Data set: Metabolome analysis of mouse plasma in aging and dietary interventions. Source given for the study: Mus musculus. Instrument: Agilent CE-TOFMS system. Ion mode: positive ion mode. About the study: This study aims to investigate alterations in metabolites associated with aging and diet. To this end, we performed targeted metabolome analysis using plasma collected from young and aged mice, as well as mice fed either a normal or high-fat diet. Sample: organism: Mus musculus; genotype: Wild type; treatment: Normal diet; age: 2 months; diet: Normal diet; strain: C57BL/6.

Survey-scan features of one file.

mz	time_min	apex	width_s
489.317	6.71	4.7e3	5
419.383	6.71	2.7e3	5
67.162	6.74	3.7e3	6
66.860	6.74	3.6e3	9
65.911	6.76	1.0e4	5
413.331	6.78	3.3e3	7
65.986	6.80	9.0e3	5
116.986	6.82	4.4e3	7
162.995	6.82	3.3e3	7
67.313	6.82	2.8e3	6
68.020	6.86	4.4e3	9
66.992	6.86	3.2e3	6
66.728	6.88	4.1e3	9
64.016	6.92	3.2e3	5
413.323	6.94	3.4e3	52
66.756	6.95	4.0e3	13
385.291	6.96	2.6e3	36
67.021	6.97	3.1e3	7
205.196	6.99	8.1e3	94
66.380	7.00	6.2e3	5
116.996	7.02	4.9e3	25
162.995	7.04	3.8e3	15
93.050	7.04	3.8e3	8
68.020	7.05	4.3e3	27
66.775	7.05	3.8e3	3
66.917	7.08	3.5e3	7
153.035	7.09	5.6e3	7
68.998	7.11	5.8e3	159
83.149	7.11	2.6e3	13
93.049	7.15	3.3e3	7
67.308	7.15	2.6e3	8
182.038	7.15	2.6e3	5
66.653	7.16	4.6e3	5
65.939	7.17	1.0e4	5
267.228	7.18	2.6e3	10
66.024	7.21	9.1e3	18
93.053	7.22	3.5e3	5
67.026	7.22	3.3e3	6
117.092	7.24	9.7e3	94
425.219	7.24	6.5e3	33
316.287	7.25	3.1e3	94
66.705	7.26	4.2e3	6
297.239	7.26	3.1e3	17
66.578	7.28	5.2e3	6
182.033	7.29	3.0e3	17
59.050	7.30	2.6e3	96
66.399	7.32	5.9e3	5
68.997	7.32	5.7e3	17
162.995	7.34	3.6e3	9
93.050	7.34	3.4e3	5
135.023	7.34	3.3e3	9
116.996	7.35	5.0e3	14
66.672	7.35	4.3e3	8
297.245	7.35	2.6e3	10
153.031	7.36	6.7e3	5
385.298	7.39	2.6e3	10
67.360	7.44	2.6e3	5
67.304	7.45	2.8e3	17
66.789	7.46	4.2e3	8
152.130	7.46	2.9e3	93
66.230	7.48	8.5e3	9
182.038	7.48	2.8e3	5
153.031	7.49	6.7e3	23
93.051	7.49	3.6e3	35
162.990	7.51	4.7e3	17
66.865	7.51	3.7e3	7
67.021	7.52	3.3e3	5
297.239	7.52	2.7e3	6
182.033	7.55	3.4e3	19
66.455	7.56	5.4e3	6
135.027	7.56	3.0e3	29
251.073	7.57	3.1e3	93
68.071	7.57	2.6e3	7
69.000	7.58	5.0e3	5
66.371	7.59	6.7e3	3
153.035	7.59	6.5e3	14
311.260	7.59	3.9e3	4
67.323	7.60	2.6e3	6
66.277	7.62	7.4e3	5
83.149	7.62	2.6e3	24
66.465	7.64	5.3e3	4
116.996	7.65	4.5e3	9
66.766	7.69	3.8e3	9
66.493	7.71	5.4e3	5
164.984	7.72	2.7e3	14
66.644	7.80	4.4e3	11
66.964	7.80	3.3e3	6
165.013	7.80	2.6e3	14
162.995	7.81	3.5e3	7
68.016	7.84	4.2e3	7
107.072	7.84	3.8e3	24
65.859	7.85	1.1e4	4
179.028	7.85	3.5e3	94
622.028	7.86	1.3e4	94
111.991	7.86	1.3e4	3
105.002	7.86	8.1e3	4
130.966	7.86	6.3e3	3
237.071	7.86	4.9e3	3
150.017	7.86	4.6e3	2
114.013	7.86	4.4e3	4
